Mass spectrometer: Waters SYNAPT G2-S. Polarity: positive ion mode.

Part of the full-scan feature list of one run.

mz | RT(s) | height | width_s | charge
397.8325 | 1028 | 4.7e2 | 67 | -
325.8438 | 1028 | 4.7e2 | 28 | -
391.8072 | 1028 | 4.2e2 | 52 | -
255.8789 | 1028 | 4.1e2 | 28 | -
356.8038 | 1028 | 4.0e2 | 44 | -
297.8314 | 1028 | 3.9e2 | 24 | -
409.8182 | 1028 | 3.7e2 | 112 | -
486.7584 | 1028 | 3.6e2 | 100 | -
596.7098 | 1028 | 3.1e2 | 51 | -
377.8079 | 1028 | 2.4e2 | 21 | -
524.7471 | 1028 | 2.0e2 | 33 | -
484.7633 | 1033 | 5.5e2 | 24 | -
335.8562 | 1033 | 4.9e2 | 39 | -
387.8041 | 1033 | 4.5e2 | 48 | -
425.7951 | 1033 | 3.6e2 | 43 | -
270.9116 | 1033 | 3.3e2 | 31 | -
541.7471 | 1033 | 2.7e2 | 15 | -
472.7921 | 1033 | 2.6e2 | 20 | -
320.8628 | 1033 | 2.4e2 | 33 | -
554.7381 | 1033 | 2.3e2 | 28 | -
540.7173 | 1033 | 2.0e2 | 20 | -
379.8239 | 1036 | 8.6e2 | 95 | -
309.8622 | 1036 | 8.2e2 | 71 | -
324.8359 | 1036 | 6.2e2 | 23 | -
417.8076 | 1036 | 4.0e2 | 39 | -
389.7840 | 1036 | 3.1e2 | 72 | -
574.6977 | 1036 | 2.3e2 | 28 | -
339.7994 | 1036 | 2.3e2 | 36 | -
468.7983 | 1036 | 2.1e2 | 31 | -
334.8432 | 1036 | 1.7e2 | 48 | -
429.7972 | 1036 | 1.5e2 | 24 | -
367.8326 | 1040 | 1.1e3 | 79 | -
362.9251 | 1040 | 6.9e2 | 44 | -
424.7898 | 1040 | 4.9e2 | 96 | -
430.9131 | 1040 | 4.3e2 | 24 | -
418.7813 | 1040 | 2.8e2 | 36 | -
327.8406 | 1040 | 2.6e2 | 28 | -
224.9138 | 1040 | 2.6e2 | 28 | -
356.8083 | 1040 | 2.0e2 | 33 | -
370.8349 | 1044 | 5.3e2 | 16 | -
345.8591 | 1044 | 4.1e2 | 84 | -
502.7690 | 1044 | 3.4e2 | 56 | -
241.8885 | 1044 | 3.3e2 | 28 | -
386.8443 | 1044 | 3.3e2 | 67 | -
390.8229 | 1044 | 3.1e2 | 23 | -
435.7777 | 1044 | 3.0e2 | 48 | -
314.8806 | 1044 | 3.0e2 | 43 | -
499.7874 | 1044 | 2.2e2 | 28 | -
278.8358 | 1044 | 1.9e2 | 28 | -
369.8286 | 1048 | 9.3e2 | 31 | -
318.8543 | 1048 | 6.7e2 | 33 | -
399.7929 | 1048 | 5.1e2 | 48 | -
389.8074 | 1048 | 4.2e2 | 95 | -
467.7946 | 1048 | 3.5e2 | 71 | -
401.7941 | 1048 | 3.0e2 | 64 | -
418.8765 | 1048 | 2.7e2 | 31 | -
423.7821 | 1048 | 2.5e2 | 33 | -
480.7898 | 1048 | 2.3e2 | 23 | -
292.8988 | 1053 | 8.3e2 | 67 | -
456.7646 | 1053 | 5.5e2 | 84 | -
308.8736 | 1053 | 4.3e2 | 44 | -
411.7949 | 1053 | 3.8e2 | 92 | -
441.2966 | 1053 | 3.2e2 | 67 | -
297.8408 | 1053 | 3.2e2 | 39 | -
386.8085 | 1053 | 2.8e2 | 28 | -
483.7919 | 1053 | 2.3e2 | 20 | -
469.7612 | 1053 | 1.8e2 | 28 | -
563.7038 | 1053 | 1.6e2 | 33 | -
460.8084 | 1053 | 1.5e2 | 44 | -
412.7980 | 1056 | 6.4e2 | 31 | -
255.8825 | 1056 | 3.3e2 | 31 | -
328.8825 | 1056 | 3.0e2 | 31 | -
464.7485 | 1056 | 2.7e2 | 39 | -
404.8017 | 1056 | 2.2e2 | 39 | -
384.8043 | 1056 | 2.2e2 | 51 | -
375.8544 | 1061 | 3.4e2 | 28 | -
387.8374 | 1061 | 2.9e2 | 44 | -
214.9161 | 1061 | 2.8e2 | 31 | -
519.7416 | 1061 | 2.1e2 | 39 | -
372.8297 | 1061 | 2.1e2 | 28 | -
262.8605 | 1064 | 9.1e2 | 52 | -
434.7795 | 1064 | 6.3e2 | 16 | -
419.7768 | 1064 | 4.6e2 | 67 | -
305.8672 | 1064 | 3.8e2 | 51 | -
354.8683 | 1064 | 3.1e2 | 31 | -
371.8048 | 1064 | 2.5e2 | 107 | -
351.8340 | 1064 | 2.4e2 | 48 | -
299.8373 | 1064 | 2.2e2 | 33 | -
409.7857 | 1064 | 2.2e2 | 23 | -
489.7707 | 1064 | 1.8e2 | 23 | -
374.8117 | 1064 | 1.7e2 | 31 | -
397.7954 | 1067 | 4.4e2 | 31 | -
462.7803 | 1067 | 4.2e2 | 95 | -
355.8033 | 1067 | 3.7e2 | 79 | -
390.8188 | 1067 | 3.6e2 | 44 | -
191.9391 | 1067 | 3.5e2 | 36 | -
547.7353 | 1067 | 2.9e2 | 41 | -
369.7964 | 1067 | 2.5e2 | 75 | -
402.7719 | 1067 | 2.2e2 | 28 | -
400.8158 | 1067 | 1.8e2 | 39 | -
487.7704 | 1067 | 1.6e2 | 41 | -
319.8499 | 1072 | 4.0e2 | 105 | -
340.8338 | 1072 | 3.6e2 | 56 | -
281.8598 | 1072 | 3.3e2 | 39 | -
218.8664 | 1072 | 2.9e2 | 23 | -
338.8625 | 1072 | 2.3e2 | 92 | -
294.9373 | 1072 | 1.7e2 | 28 | -
313.8823 | 1076 | 7.6e2 | 72 | -
552.7541 | 1076 | 4.5e2 | 20 | -
461.7709 | 1076 | 3.7e2 | 100 | -
340.8452 | 1076 | 3.4e2 | 60 | -
411.7639 | 1076 | 3.3e2 | 44 | -
242.9244 | 1076 | 3.1e2 | 143 | -
408.8513 | 1076 | 2.8e2 | 67 | -
480.7790 | 1076 | 2.7e2 | 62 | -
399.8334 | 1076 | 2.7e2 | 28 | -
252.9040 | 1076 | 2.4e2 | 48 | -
509.7467 | 1076 | 2.4e2 | 33 | -
268.8813 | 1076 | 2.1e2 | 33 | -
576.7253 | 1076 | 1.7e2 | 33 | -
292.8949 | 1080 | 6.0e2 | 16 | -
234.8608 | 1080 | 5.0e2 | 51 | -
370.8419 | 1080 | 3.7e2 | 72 | -
470.7892 | 1080 | 3.4e2 | 92 | -
529.7673 | 1080 | 3.1e2 | 48 | -
387.8100 | 1080 | 2.8e2 | 48 | -
553.7464 | 1080 | 2.6e2 | 39 | -
479.7746 | 1080 | 2.5e2 | 28 | -
412.7894 | 1080 | 1.6e2 | 36 | -
333.8651 | 1080 | 1.6e2 | 36 | -
395.8299 | 1080 | 1.6e2 | 44 | -
357.8433 | 1084 | 1.0e3 | 132 | -
339.8371 | 1084 | 8.4e2 | 20 | -
437.8172 | 1084 | 4.5e2 | 64 | 1
262.9224 | 1084 | 2.6e2 | 56 | -
421.7788 | 1084 | 2.2e2 | 39 | -
343.8272 | 1084 | 2.1e2 | 33 | -
288.8629 | 1084 | 2.0e2 | 39 | -
469.7910 | 1089 | 4.4e2 | 144 | -
477.7803 | 1089 | 3.7e2 | 33 | -
408.8229 | 1089 | 3.4e2 | 200 | -
409.7929 | 1089 | 3.1e2 | 41 | -
415.8030 | 1089 | 2.5e2 | 39 | -
529.7594 | 1089 | 1.9e2 | 28 | -
295.8708 | 1092 | 8.3e2 | 147 | -
308.8693 | 1092 | 6.2e2 | 100 | -
377.8535 | 1092 | 3.8e2 | 79 | -
400.8087 | 1092 | 3.6e2 | 44 | -
401.8139 | 1092 | 3.2e2 | 33 | -
373.8132 | 1092 | 3.0e2 | 44 | -
370.0542 | 1092 | 2.7e2 | 67 | -
362.8175 | 1092 | 2.4e2 | 52 | -
309.8475 | 1092 | 2.3e2 | 39 | -
298.8783 | 1092 | 2.2e2 | 35 | -
318.8576 | 1095 | 6.4e2 | 52 | -
296.9048 | 1095 | 6.4e2 | 75 | -
308.8609 | 1095 | 5.1e2 | 64 | -
379.8267 | 1095 | 4.8e2 | 41 | -
239.8772 | 1095 | 4.3e2 | 15 | -
400.7995 | 1095 | 3.2e2 | 84 | -
387.8034 | 1095 | 2.6e2 | 59 | -
252.8728 | 1095 | 2.6e2 | 36 | -
393.8130 | 1095 | 2.5e2 | 28 | -
446.7744 | 1095 | 2.5e2 | 60 | -
349.8500 | 1095 | 2.2e2 | 52 | -
385.7979 | 1095 | 2.1e2 | 28 | -
379.7861 | 1095 | 2.0e2 | 20 | -
365.8230 | 1095 | 2.0e2 | 56 | -
332.9453 | 1095 | 1.8e2 | 75 | -
227.8823 | 1095 | 1.8e2 | 33 | -
425.7725 | 1095 | 1.7e2 | 23 | -
525.7538 | 1095 | 1.4e2 | 48 | -
407.8248 | 1100 | 6.5e2 | 21 | -
401.8013 | 1100 | 5.8e2 | 72 | -
411.7571 | 1100 | 4.2e2 | 56 | -
324.8381 | 1100 | 3.8e2 | 36 | -
405.8479 | 1100 | 2.8e2 | 23 | -
546.7313 | 1100 | 2.7e2 | 49 | -
418.7695 | 1100 | 2.7e2 | 20 | -
475.8075 | 1100 | 2.6e2 | 36 | -
454.7936 | 1100 | 2.4e2 | 56 | -
444.7621 | 1100 | 2.3e2 | 20 | -
501.7633 | 1100 | 2.3e2 | 44 | -
341.8421 | 1100 | 2.3e2 | 35 | -
429.7641 | 1100 | 2.1e2 | 24 | -
357.8216 | 1100 | 1.7e2 | 41 | -
414.2675 | 1103 | 5.5e2 | 107 | -
552.7487 | 1103 | 5.1e2 | 28 | -
289.8562 | 1103 | 4.5e2 | 52 | -
191.9423 | 1103 | 4.3e2 | 23 | -
363.8199 | 1103 | 3.8e2 | 64 | -
340.8113 | 1103 | 2.5e2 | 33 | -
427.7978 | 1103 | 2.4e2 | 31 | -
368.8268 | 1103 | 2.3e2 | 128 | -
449.7814 | 1103 | 2.2e2 | 33 | -
417.7836 | 1103 | 1.8e2 | 56 | -
556.7191 | 1103 | 1.6e2 | 28 | -
270.9076 | 1108 | 4.1e2 | 36 | -
348.0654 | 1108 | 3.9e2 | 43 | -
499.7569 | 1108 | 3.4e2 | 36 | -
